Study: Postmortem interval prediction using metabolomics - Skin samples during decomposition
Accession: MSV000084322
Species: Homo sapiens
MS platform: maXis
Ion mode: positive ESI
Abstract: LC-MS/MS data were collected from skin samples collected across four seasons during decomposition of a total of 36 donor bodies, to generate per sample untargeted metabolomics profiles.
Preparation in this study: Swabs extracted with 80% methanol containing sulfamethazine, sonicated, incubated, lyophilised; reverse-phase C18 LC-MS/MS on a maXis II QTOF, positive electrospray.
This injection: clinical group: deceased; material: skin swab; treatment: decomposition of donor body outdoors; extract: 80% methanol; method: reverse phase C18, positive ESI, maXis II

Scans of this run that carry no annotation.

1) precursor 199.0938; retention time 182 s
[84.040, 5], [92.061, 8], [96.076, 7], [125.058, 7], [125.098, 10], [134.090, 12], [134.107, 9], [151.114, 7], [152.101, 7], [152.120, 12], [153.062, 5], [153.098, 6], [154.113, 5], [163.073, 6], [167.021, 6], [167.060, 10], [170.078, 5], [170.116, 7], [179.104, 7], [182.007, 5], [182.124, 7], [199.093, 100]

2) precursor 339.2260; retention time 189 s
[194.116, 1], [275.215, 4], [276.197, 2], [276.216, 2], [288.182, 2], [293.226, 2], [301.141, 2], [302.147, 1], [303.153, 2], [303.209, 8], [304.206, 2], [305.104, 2], [305.136, 1], [320.170, 1], [321.142, 2], [321.216, 13], [322.172, 1], [322.218, 3], [337.104, 51], [337.163, 4], [337.218, 2], [339.227, 100]

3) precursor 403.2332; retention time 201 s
[121.100, 23], [131.088, 11], [149.098, 21], [155.093, 8], [167.106, 100], [168.110, 14], [172.133, 16], [173.122, 20], [185.117, 59], [186.119, 11], [195.103, 79], [203.129, 8], [213.111, 74], [215.135, 8], [231.122, 39], [232.130, 8], [233.078, 82], [267.122, 9], [386.254, 8], [401.170, 13], [401.210, 29], [401.299, 10]

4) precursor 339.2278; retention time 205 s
[178.122, 2], [191.154, 9], [192.156, 3], [198.181, 4], [219.150, 5], [237.157, 17], [238.162, 5], [247.218, 6], [275.205, 3], [293.220, 19], [294.223, 4], [305.177, 3], [305.224, 2], [306.202, 2], [320.183, 3], [321.220, 7], [322.183, 3], [323.188, 2], [337.054, 3], [337.105, 28], [337.212, 8], [339.227, 100]

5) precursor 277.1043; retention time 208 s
[105.035, 10], [105.073, 6], [123.035, 5], [125.060, 5], [146.061, 5], [159.100, 6], [188.131, 29], [201.131, 5], [211.127, 10], [212.138, 6], [217.118, 6], [220.143, 5], [233.149, 5], [234.203, 5], [240.161, 5], [243.164, 9], [257.164, 8], [258.179, 7], [261.138, 6], [275.164, 12], [275.197, 34], [277.106, 100]

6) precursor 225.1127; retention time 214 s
[95.085, 32], [99.004, 60], [99.086, 33], [101.051, 47], [107.039, 37], [109.060, 39], [131.084, 40], [137.006, 42], [141.091, 48], [156.144, 38], [161.082, 40], [163.081, 39], [163.117, 38], [179.113, 96], [179.141, 38], [191.147, 45], [197.104, 100], [199.136, 54], [205.128, 43], [207.105, 45], [207.135, 76], [208.093, 79]

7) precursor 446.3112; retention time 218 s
[142.087, 7], [159.113, 20], [160.095, 8], [212.157, 8], [230.177, 18], [233.077, 7], [234.079, 6], [258.169, 10], [260.192, 7], [266.182, 6], [272.216, 9], [293.207, 12], [302.195, 10], [311.213, 14], [313.205, 8], [428.230, 6], [428.267, 10], [428.298, 18], [429.264, 5], [444.261, 22], [444.301, 27], [446.310, 100]

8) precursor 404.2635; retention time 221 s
[118.050, 59], [118.088, 3], [119.052, 3], [155.113, 3], [173.124, 2], [186.115, 2], [189.115, 2], [198.152, 3], [200.162, 4], [208.129, 3], [211.134, 5], [218.144, 6], [249.109, 9], [272.147, 3], [290.156, 5], [293.213, 6], [311.228, 5], [384.226, 3], [384.274, 3], [386.237, 4], [402.243, 7], [404.265, 100]

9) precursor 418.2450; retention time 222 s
[132.065, 18], [139.114, 3], [167.103, 3], [194.121, 4], [211.129, 6], [212.130, 3], [221.114, 100], [222.116, 8], [232.156, 3], [233.086, 3], [286.162, 5], [293.203, 3], [304.179, 7], [311.220, 5], [380.241, 5], [384.203, 3], [398.253, 3], [401.191, 3], [402.228, 7], [416.264, 14], [416.293, 20], [418.251, 66]

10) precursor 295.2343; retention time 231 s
[93.071, 3], [95.089, 3], [121.064, 3], [134.094, 3], [163.109, 3], [189.119, 3], [196.098, 13], [197.104, 3], [199.085, 4], [209.116, 4], [275.206, 5], [276.086, 3], [277.145, 5], [277.221, 29], [278.142, 3], [278.178, 5], [278.232, 2], [279.157, 2], [279.219, 3], [293.168, 2], [293.216, 6], [295.235, 100]

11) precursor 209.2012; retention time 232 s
[95.088, 2], [97.027, 1], [105.032, 9], [105.066, 5], [111.078, 2], [114.065, 1], [121.071, 1], [121.105, 3], [133.069, 4], [133.103, 2], [135.111, 3], [145.105, 2], [147.118, 2], [149.060, 17], [163.105, 3], [165.138, 2], [173.099, 1], [182.149, 1], [190.126, 1], [191.103, 5], [193.115, 2], [209.201, 100]

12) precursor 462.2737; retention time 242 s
[118.051, 13], [122.063, 9], [155.114, 10], [168.065, 26], [174.112, 34], [226.174, 14], [227.124, 10], [242.175, 14], [254.177, 13], [261.110, 96], [262.118, 12], [272.181, 14], [273.177, 9], [274.199, 19], [293.211, 10], [300.216, 13], [311.223, 12], [364.220, 11], [446.297, 10], [459.286, 14], [460.293, 86], [462.274, 100]

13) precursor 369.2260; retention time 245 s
[123.077, 11], [135.078, 10], [165.126, 13], [179.115, 16], [207.107, 11], [214.110, 9], [292.192, 13], [295.181, 11], [306.171, 15], [331.200, 12], [333.191, 12], [336.224, 14], [349.191, 15], [349.239, 17], [350.213, 15], [351.216, 27], [351.269, 10], [352.211, 14], [367.078, 9], [367.173, 39], [367.212, 100], [369.222, 65]

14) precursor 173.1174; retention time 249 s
[85.067, 5], [91.056, 6], [93.069, 5], [99.039, 3], [102.092, 7], [105.034, 7], [109.103, 64], [110.111, 18], [111.078, 7], [113.104, 5], [114.045, 4], [119.068, 11], [125.094, 5], [137.099, 6], [144.121, 6], [155.077, 4], [155.109, 32], [173.120, 100]

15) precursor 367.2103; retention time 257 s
[95.085, 5], [153.052, 4], [179.106, 4], [195.100, 34], [207.106, 4], [229.078, 5], [234.123, 13], [235.141, 4], [251.125, 9], [289.177, 4], [307.155, 4], [331.178, 4], [332.201, 5], [333.203, 4], [349.197, 7], [349.233, 4], [351.211, 4], [365.135, 42], [365.194, 13], [365.238, 8], [365.285, 4], [367.208, 100]

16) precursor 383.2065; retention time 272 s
[125.092, 5], [139.110, 6], [151.114, 6], [173.120, 5], [189.113, 5], [194.124, 9], [195.100, 28], [196.101, 7], [211.134, 5], [230.160, 5], [250.157, 6], [295.225, 6], [349.238, 5], [364.249, 6], [365.204, 5], [366.245, 5], [367.209, 8], [367.245, 7], [381.133, 7], [381.187, 39], [381.232, 24], [383.204, 100]

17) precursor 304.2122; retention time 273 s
[91.050, 6], [97.070, 5], [100.037, 6], [102.051, 10], [117.990, 4], [118.049, 68], [123.038, 5], [130.050, 21], [131.075, 5], [144.135, 4], [148.064, 7], [189.112, 8], [207.099, 5], [216.086, 5], [218.141, 5], [228.114, 5], [251.189, 5], [270.139, 4], [286.173, 9], [286.204, 5], [287.163, 8], [304.210, 100]

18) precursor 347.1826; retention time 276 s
[99.082, 5], [121.065, 5], [159.105, 4], [165.056, 11], [169.125, 12], [171.111, 6], [181.114, 5], [211.139, 6], [223.131, 5], [261.129, 4], [271.069, 4], [310.193, 5], [311.169, 4], [311.233, 4], [312.198, 6], [313.187, 4], [327.204, 6], [330.202, 11], [331.204, 5], [345.152, 5], [345.244, 6], [347.180, 100]

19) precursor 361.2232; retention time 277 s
[97.064, 30], [123.113, 22], [125.096, 29], [137.094, 38], [149.052, 25], [155.106, 21], [163.076, 100], [171.106, 27], [173.115, 22], [181.124, 36], [185.126, 28], [189.109, 62], [210.117, 28], [227.131, 25], [245.142, 42], [279.202, 24], [279.232, 65], [325.199, 26], [341.194, 30], [343.222, 39], [344.225, 21], [359.299, 24]

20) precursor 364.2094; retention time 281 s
[111.081, 5], [151.117, 4], [173.106, 5], [175.103, 4], [176.106, 9], [181.073, 4], [191.121, 4], [195.101, 6], [209.115, 4], [211.058, 3], [211.094, 15], [221.118, 6], [248.128, 14], [249.132, 3], [264.140, 3], [281.235, 3], [301.232, 14], [305.171, 6], [329.214, 5], [344.237, 3], [347.228, 25], [364.208, 100]

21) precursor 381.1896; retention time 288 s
[93.068, 6], [103.059, 8], [130.049, 27], [148.061, 37], [167.068, 6], [192.136, 9], [195.095, 9], [211.091, 19], [217.197, 7], [235.208, 14], [239.086, 5], [265.106, 13], [266.109, 5], [345.227, 5], [347.223, 5], [361.248, 8], [362.225, 6], [364.244, 15], [365.236, 12], [379.194, 100], [379.278, 11], [381.192, 81]

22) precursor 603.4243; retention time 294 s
[125.095, 9], [189.113, 10], [207.141, 10], [257.194, 9], [261.100, 13], [261.116, 11], [275.201, 41], [276.201, 22], [277.216, 26], [293.209, 100], [294.211, 25], [295.153, 13], [295.203, 9], [295.224, 16], [297.242, 11], [309.210, 11], [311.218, 12], [333.201, 11], [365.135, 17], [367.207, 12], [585.398, 10], [603.420, 31]

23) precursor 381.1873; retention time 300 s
[95.049, 33], [105.033, 46], [130.052, 28], [148.064, 45], [173.121, 35], [181.110, 39], [189.113, 31], [209.111, 26], [211.095, 92], [211.134, 28], [227.127, 43], [245.184, 26], [291.196, 43], [293.252, 25], [295.152, 29], [337.193, 41], [347.226, 30], [362.272, 28], [364.205, 27], [365.232, 46], [379.178, 30], [379.213, 100]

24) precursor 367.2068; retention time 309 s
[95.085, 3], [121.039, 3], [162.978, 3], [180.991, 16], [195.095, 11], [211.092, 56], [212.097, 5], [223.096, 17], [235.122, 5], [237.147, 3], [249.070, 3], [249.106, 24], [250.120, 4], [255.066, 6], [291.165, 4], [311.127, 3], [333.244, 6], [336.215, 3], [351.250, 5], [365.134, 39], [365.191, 41], [367.209, 100]

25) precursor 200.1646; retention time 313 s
[88.112, 23], [99.074, 14], [107.085, 11], [109.109, 19], [153.128, 13], [163.143, 13], [168.104, 31], [182.130, 17], [183.102, 10], [200.163, 100]

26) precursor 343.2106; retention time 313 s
[97.054, 8], [97.105, 8], [109.097, 7], [155.106, 11], [163.043, 12], [163.076, 100], [164.078, 16], [173.113, 12], [189.101, 13], [207.105, 11], [212.130, 9], [226.144, 32], [227.156, 9], [293.187, 8], [293.223, 16], [307.230, 8], [309.203, 9], [323.175, 9], [324.193, 15], [325.195, 18], [325.246, 8], [341.190, 8]

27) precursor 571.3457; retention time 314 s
[125.095, 14], [143.104, 9], [155.104, 12], [163.108, 10], [181.119, 13], [189.110, 13], [209.118, 27], [211.124, 14], [226.140, 8], [227.127, 30], [261.110, 56], [262.111, 10], [272.222, 8], [275.199, 9], [291.197, 12], [293.211, 100], [294.214, 24], [295.227, 25], [331.190, 9], [335.218, 39], [569.344, 10], [571.338, 10]

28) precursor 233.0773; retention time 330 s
[123.115, 2], [151.075, 2], [151.148, 2], [161.136, 2], [209.046, 1], [217.195, 9], [229.054, 2], [233.076, 100]

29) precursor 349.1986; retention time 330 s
[91.053, 43], [137.103, 47], [149.055, 50], [163.063, 47], [180.054, 44], [181.151, 50], [199.099, 44], [203.110, 58], [207.093, 42], [221.114, 100], [235.072, 54], [263.097, 43], [276.213, 54], [296.238, 44], [304.229, 40], [313.165, 52], [331.195, 51], [332.163, 41], [333.205, 94], [347.139, 76], [347.189, 43], [347.245, 82]

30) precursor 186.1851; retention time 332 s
[111.027, 3], [116.108, 4], [140.079, 5], [140.116, 3], [149.096, 4], [162.005, 2], [167.107, 4], [168.110, 7], [170.119, 5], [186.186, 100]

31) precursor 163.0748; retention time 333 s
[105.033, 35], [107.085, 7], [163.073, 100]

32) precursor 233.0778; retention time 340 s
[101.025, 4], [112.053, 5], [135.116, 5], [155.064, 3], [158.095, 10], [159.095, 4], [173.137, 3], [204.022, 3], [215.105, 2], [215.170, 2], [217.164, 4], [217.202, 10], [233.076, 100]

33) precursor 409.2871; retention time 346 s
[97.099, 6], [135.116, 7], [173.122, 7], [174.131, 8], [177.124, 11], [189.112, 15], [220.173, 43], [238.165, 7], [239.203, 6], [274.185, 10], [277.179, 6], [277.217, 24], [278.209, 6], [291.193, 10], [292.189, 10], [293.202, 7], [295.221, 28], [379.246, 6], [390.258, 12], [407.243, 15], [407.273, 20], [409.288, 100]

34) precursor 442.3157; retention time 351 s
[116.107, 8], [151.075, 6], [170.120, 10], [208.142, 5], [227.146, 5], [233.044, 7], [233.080, 8], [279.204, 6], [282.206, 7], [309.183, 7], [324.211, 12], [325.221, 7], [342.227, 100], [343.185, 7], [343.231, 26], [344.221, 10], [344.246, 11], [367.236, 6], [423.312, 13], [440.228, 5], [440.295, 6], [442.312, 21]

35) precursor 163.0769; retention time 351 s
[91.058, 70], [105.029, 100], [105.133, 31], [107.044, 50], [121.105, 61], [122.094, 20], [133.064, 60]

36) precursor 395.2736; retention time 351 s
[91.057, 19], [99.079, 12], [172.138, 11], [189.116, 11], [194.124, 12], [207.152, 10], [207.211, 11], [224.209, 16], [228.197, 12], [242.210, 12], [255.144, 9], [265.189, 13], [277.220, 10], [279.197, 10], [279.236, 15], [291.177, 9], [293.191, 20], [359.234, 11], [375.281, 12], [377.314, 10], [393.258, 32], [395.278, 100]

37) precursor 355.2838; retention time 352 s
[81.073, 25], [97.068, 32], [125.096, 39], [135.114, 25], [187.081, 27], [211.184, 28], [245.228, 37], [263.234, 100], [264.236, 41], [267.194, 34], [277.218, 33], [279.223, 46], [306.243, 34], [309.207, 35], [319.233, 26], [335.232, 40], [336.188, 30], [337.254, 40], [337.289, 44], [339.304, 25], [353.171, 25], [353.255, 40]

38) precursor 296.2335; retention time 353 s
[81.074, 7], [94.076, 6], [95.088, 12], [99.077, 12], [109.096, 7], [119.088, 8], [121.099, 11], [125.095, 7], [149.102, 8], [151.114, 25], [161.133, 11], [179.143, 32], [189.113, 30], [195.148, 7], [223.167, 8], [241.193, 8], [259.206, 10], [277.214, 100], [278.215, 29], [279.169, 9], [279.231, 37], [294.207, 16]

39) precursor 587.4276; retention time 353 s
[139.111, 2], [151.115, 2], [224.202, 2], [240.203, 2], [245.225, 1], [277.221, 2], [278.214, 1], [279.229, 3], [280.225, 2], [291.193, 100], [292.195, 13], [293.206, 6], [295.208, 1], [295.238, 2], [301.212, 3], [318.237, 2], [319.226, 29], [320.225, 5], [417.312, 1], [571.428, 2], [585.332, 1], [585.387, 2]

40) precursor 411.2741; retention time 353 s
[116.074, 9], [148.064, 12], [157.067, 10], [169.045, 17], [170.043, 10], [224.205, 100], [225.118, 9], [229.146, 16], [239.186, 15], [241.100, 11], [242.210, 11], [279.211, 14], [295.146, 31], [295.230, 13], [296.140, 10], [296.156, 12], [327.239, 9], [375.277, 12], [391.246, 12], [409.244, 32], [409.294, 30], [411.277, 100]

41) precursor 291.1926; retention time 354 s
[83.082, 6], [85.072, 6], [93.068, 6], [95.048, 7], [99.073, 11], [107.040, 5], [109.057, 5], [111.049, 6], [133.103, 5], [137.090, 16], [164.125, 5], [175.104, 5], [177.129, 10], [187.107, 7], [191.141, 7], [195.075, 5], [219.215, 5], [223.126, 7], [247.212, 10], [257.181, 7], [275.199, 36], [291.191, 100]

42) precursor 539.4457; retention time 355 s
[151.107, 14], [195.100, 26], [209.126, 15], [213.147, 11], [227.135, 14], [243.206, 11], [267.109, 11], [267.209, 15], [275.203, 13], [277.230, 25], [291.203, 24], [293.210, 31], [319.210, 11], [437.344, 12], [521.430, 100], [522.401, 13], [522.442, 40], [536.329, 22], [536.364, 12], [537.308, 38], [537.355, 14], [539.440, 76]

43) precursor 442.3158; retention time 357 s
[99.084, 9], [133.072, 7], [163.077, 11], [170.110, 10], [194.185, 8], [225.121, 8], [226.135, 7], [233.078, 11], [254.194, 9], [254.221, 11], [272.220, 41], [277.217, 13], [282.208, 8], [324.211, 16], [342.228, 100], [343.215, 21], [343.233, 19], [344.228, 9], [424.290, 8], [440.297, 8], [440.346, 9], [442.315, 37]

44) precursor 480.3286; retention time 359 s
[172.136, 9], [189.110, 3], [192.141, 3], [193.129, 3], [210.143, 3], [211.100, 3], [211.133, 6], [275.196, 3], [277.208, 3], [291.198, 3], [292.222, 4], [293.218, 5], [308.222, 5], [310.234, 4], [346.244, 6], [364.249, 5], [382.260, 17], [462.324, 3], [477.284, 6], [478.281, 8], [478.314, 6], [480.332, 100]

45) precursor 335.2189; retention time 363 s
[177.131, 17], [180.129, 10], [181.088, 8], [181.188, 9], [189.115, 16], [193.125, 9], [195.103, 14], [208.130, 9], [226.145, 9], [247.110, 13], [255.013, 8], [276.235, 11], [277.214, 14], [294.241, 8], [308.111, 7], [317.173, 15], [317.237, 14], [318.216, 11], [319.270, 9], [333.168, 11], [333.204, 18], [335.221, 100]

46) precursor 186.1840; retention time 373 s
[112.118, 9], [123.081, 7], [123.117, 7], [126.103, 13], [158.161, 6], [167.148, 7], [168.147, 6], [169.129, 8], [186.186, 100]

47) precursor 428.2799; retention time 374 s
[99.081, 17], [121.069, 18], [130.055, 11], [138.128, 13], [178.109, 9], [193.123, 17], [210.159, 14], [211.132, 10], [239.186, 12], [258.187, 12], [264.198, 10], [293.193, 13], [293.223, 13], [295.224, 11], [308.228, 14], [312.153, 12], [312.192, 33], [330.202, 21], [410.272, 20], [412.309, 15], [426.322, 91], [428.273, 100]

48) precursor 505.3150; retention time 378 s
[133.081, 3], [175.116, 3], [189.094, 3], [189.112, 3], [195.099, 3], [203.091, 2], [211.092, 24], [212.099, 3], [247.130, 14], [259.204, 3], [261.106, 3], [275.137, 3], [277.220, 4], [279.232, 5], [317.209, 21], [318.209, 6], [319.220, 4], [331.185, 3], [461.309, 9], [462.330, 4], [503.289, 6], [505.313, 100]

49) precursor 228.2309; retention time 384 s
[95.049, 11], [101.992, 12], [121.075, 17], [123.043, 8], [127.114, 12], [129.095, 18], [131.103, 13], [149.060, 18], [151.120, 12], [157.133, 12], [169.116, 12], [182.120, 10], [193.104, 14], [197.091, 11], [209.049, 19], [209.073, 11], [209.107, 14], [209.144, 9], [216.072, 14], [228.228, 100]

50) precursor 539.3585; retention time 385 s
[95.086, 15], [163.113, 14], [173.096, 11], [177.124, 9], [179.145, 24], [181.102, 10], [181.124, 14], [189.107, 22], [191.105, 22], [195.138, 20], [209.117, 48], [226.146, 10], [227.127, 100], [277.217, 35], [278.224, 9], [293.213, 13], [295.223, 51], [296.238, 13], [349.240, 15], [352.288, 41], [353.284, 9], [537.327, 15]

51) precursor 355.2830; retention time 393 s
[95.087, 11], [109.101, 8], [135.119, 14], [151.153, 7], [155.109, 9], [169.123, 16], [213.148, 84], [243.212, 14], [251.239, 9], [261.190, 8], [261.219, 18], [265.258, 11], [279.229, 66], [280.233, 16], [297.236, 11], [335.297, 8], [337.275, 96], [338.279, 22], [353.213, 8], [353.278, 10], [353.311, 14], [355.279, 100]

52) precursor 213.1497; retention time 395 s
[91.055, 9], [95.069, 12], [106.034, 10], [119.088, 14], [150.050, 24], [177.135, 15], [194.122, 13], [196.132, 10], [213.152, 100]

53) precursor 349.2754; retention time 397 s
[88.117, 40], [107.088, 43], [111.111, 43], [125.098, 38], [151.098, 62], [153.064, 38], [157.094, 41], [161.089, 42], [173.128, 40], [177.131, 65], [192.139, 47], [212.185, 38], [231.166, 87], [234.183, 47], [275.167, 42], [275.195, 100], [276.210, 46], [291.268, 41], [302.215, 44], [331.259, 43], [333.298, 69], [347.246, 82]

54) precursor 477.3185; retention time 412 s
[81.034, 10], [109.101, 14], [135.122, 10], [137.090, 9], [151.151, 9], [165.088, 9], [183.092, 22], [184.110, 12], [191.005, 10], [207.106, 24], [209.152, 11], [247.133, 47], [291.197, 13], [317.200, 17], [335.170, 16], [335.225, 52], [336.185, 17], [378.244, 10], [450.328, 10], [475.304, 29], [475.389, 11], [477.320, 100]

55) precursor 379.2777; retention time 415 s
[89.030, 7], [133.094, 10], [163.151, 7], [171.100, 7], [180.087, 8], [189.120, 9], [195.090, 10], [195.127, 11], [227.113, 9], [246.146, 10], [257.218, 7], [262.208, 13], [265.168, 8], [277.191, 10], [306.253, 9], [360.305, 9], [361.236, 8], [362.235, 7], [363.294, 7], [377.252, 28], [377.315, 18], [379.277, 100]

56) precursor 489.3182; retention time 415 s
[95.047, 11], [142.119, 10], [163.159, 10], [177.122, 11], [193.084, 12], [196.169, 12], [201.161, 10], [211.095, 52], [263.047, 21], [289.198, 10], [317.209, 22], [319.251, 11], [322.198, 10], [345.161, 10], [375.184, 10], [431.228, 23], [432.249, 12], [471.318, 13], [472.305, 11], [487.306, 45], [487.358, 95], [489.322, 100]

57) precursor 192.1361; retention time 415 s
[93.049, 32], [105.068, 29], [122.098, 100], [135.082, 26], [173.098, 34], [175.099, 32]

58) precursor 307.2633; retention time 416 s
[99.077, 35], [104.052, 28], [107.052, 42], [109.102, 100], [113.103, 30], [123.113, 56], [135.070, 34], [137.137, 33], [141.094, 30], [149.113, 41], [154.136, 30], [165.121, 33], [167.107, 59], [175.100, 35], [179.148, 36], [221.109, 28], [237.182, 63], [247.139, 30], [252.130, 29], [271.170, 37], [289.259, 53], [305.252, 40]

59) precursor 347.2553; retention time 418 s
[84.083, 8], [128.107, 7], [141.078, 6], [156.109, 5], [158.066, 8], [158.118, 10], [159.120, 6], [163.074, 14], [165.074, 5], [174.119, 11], [208.135, 7], [211.133, 7], [215.148, 8], [223.130, 4], [231.151, 5], [292.195, 6], [293.196, 6], [296.158, 5], [302.263, 4], [329.151, 4], [345.208, 4], [347.254, 100]

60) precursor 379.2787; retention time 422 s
[122.095, 8], [123.117, 7], [153.069, 9], [168.105, 8], [173.125, 8], [177.118, 10], [203.165, 7], [207.088, 8], [209.130, 11], [221.175, 6], [245.220, 9], [266.237, 7], [275.205, 7], [297.216, 8], [297.241, 8], [318.258, 12], [350.272, 6], [363.257, 7], [377.150, 7], [377.247, 17], [377.315, 12], [379.275, 100]
